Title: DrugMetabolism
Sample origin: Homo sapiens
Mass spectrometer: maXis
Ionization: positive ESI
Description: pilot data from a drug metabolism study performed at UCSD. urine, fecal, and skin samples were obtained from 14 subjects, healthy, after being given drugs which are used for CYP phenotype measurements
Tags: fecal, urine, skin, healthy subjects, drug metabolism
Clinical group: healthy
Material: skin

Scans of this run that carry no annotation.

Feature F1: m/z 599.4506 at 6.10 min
- 117.087,"4"
- 133.082,"4"
- 215.122,"3"
- 423.359,"4"
- 515.394,"11"
- 516.396,"40"
- 517.393,"5"
- 582.358,"4"
- 596.400,"68"
- 596.903,"47"
- 597.404,"16"
- 597.478,"11"
- 597.898,"9"
- 599.447,"100"

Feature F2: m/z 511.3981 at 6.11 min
- 139.108,"2"
- 171.134,"6"
- 192.993,"2"
- 221.136,"2"
- 256.164,"2"
- 336.789,"2"
- 444.353,"2"
- 460.326,"3"
- 508.353,"2"
- 508.582,"2"
- 509.261,"5"
- 509.364,"2"
- 509.410,"5"
- 511.398,"100"

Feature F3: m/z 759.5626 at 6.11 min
- 99.075,"5"
- 117.085,"5"
- 175.129,"7"
- 178.122,"4"
- 233.173,"9"
- 236.167,"3"
- 716.701,"4"
- 755.594,"5"
- 756.508,"21"
- 756.605,"11"
- 757.012,"17"
- 757.517,"96"
- 758.019,"93"
- 759.559,"100"

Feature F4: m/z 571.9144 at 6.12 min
- 115.110,"31"
- 133.081,"11"
- 171.134,"15"
- 173.151,"37"
- 175.129,"10"
- 185.133,"14"
- 214.154,"18"
- 231.194,"15"
- 280.264,"11"
- 317.172,"10"
- 493.414,"31"
- 494.428,"12"
- 569.317,"11"
- 569.442,"100"

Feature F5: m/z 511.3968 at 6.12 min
- 85.096,"2"
- 111.122,"1"
- 155.073,"1"
- 171.137,"3"
- 255.158,"3"
- 261.214,"1"
- 445.418,"1"
- 470.851,"2"
- 481.346,"1"
- 508.342,"4"
- 508.860,"4"
- 509.335,"3"
- 509.410,"2"
- 511.398,"100"

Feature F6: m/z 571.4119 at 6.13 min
- 81.024,"10"
- 115.107,"9"
- 116.110,"8"
- 133.084,"12"
- 173.151,"16"
- 214.155,"29"
- 231.194,"10"
- 272.695,"9"
- 311.226,"8"
- 317.173,"14"
- 369.262,"8"
- 493.407,"19"
- 568.421,"8"
- 569.434,"100"

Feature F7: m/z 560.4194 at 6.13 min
- 115.108,"40"
- 116.111,"17"
- 117.086,"27"
- 123.061,"13"
- 171.136,"13"
- 175.135,"30"
- 189.971,"16"
- 281.246,"14"
- 309.282,"13"
- 337.102,"17"
- 557.427,"100"
- 557.491,"15"
- 558.337,"13"
- 558.431,"13"

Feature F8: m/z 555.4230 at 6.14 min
- 89.056,"4"
- 171.138,"5"
- 190.134,"2"
- 278.222,"4"
- 283.178,"2"
- 295.228,"4"
- 327.209,"2"
- 507.457,"2"
- 552.371,"45"
- 552.633,"6"
- 552.875,"27"
- 553.367,"10"
- 553.461,"3"
- 555.424,"100"

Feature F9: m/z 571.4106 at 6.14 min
- 81.023,"8"
- 101.092,"8"
- 133.073,"8"
- 173.151,"13"
- 175.134,"7"
- 185.133,"22"
- 214.153,"15"
- 247.254,"7"
- 283.177,"9"
- 317.174,"15"
- 371.239,"8"
- 493.412,"25"
- 569.442,"100"
- 571.411,"9"

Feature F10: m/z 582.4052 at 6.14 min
- 125.130,"4"
- 177.110,"6"
- 185.059,"4"
- 199.085,"3"
- 255.209,"4"
- 312.259,"4"
- 327.237,"4"
- 337.086,"4"
- 438.272,"4"
- 558.015,"9"
- 562.484,"5"
- 579.667,"5"
- 580.732,"4"
- 582.406,"100"

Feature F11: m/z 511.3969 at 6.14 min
- 154.075,"3"
- 203.023,"4"
- 215.189,"3"
- 255.155,"4"
- 330.798,"4"
- 349.200,"4"
- 467.834,"3"
- 470.840,"3"
- 489.810,"3"
- 490.435,"4"
- 508.345,"8"
- 508.851,"4"
- 509.290,"4"
- 511.396,"100"

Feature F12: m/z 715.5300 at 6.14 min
- 159.140,"6"
- 175.132,"6"
- 317.688,"3"
- 411.357,"4"
- 441.250,"3"
- 679.881,"3"
- 711.547,"5"
- 712.545,"3"
- 712.583,"5"
- 713.033,"4"
- 713.431,"4"
- 713.509,"6"
- 713.545,"6"
- 715.536,"100"
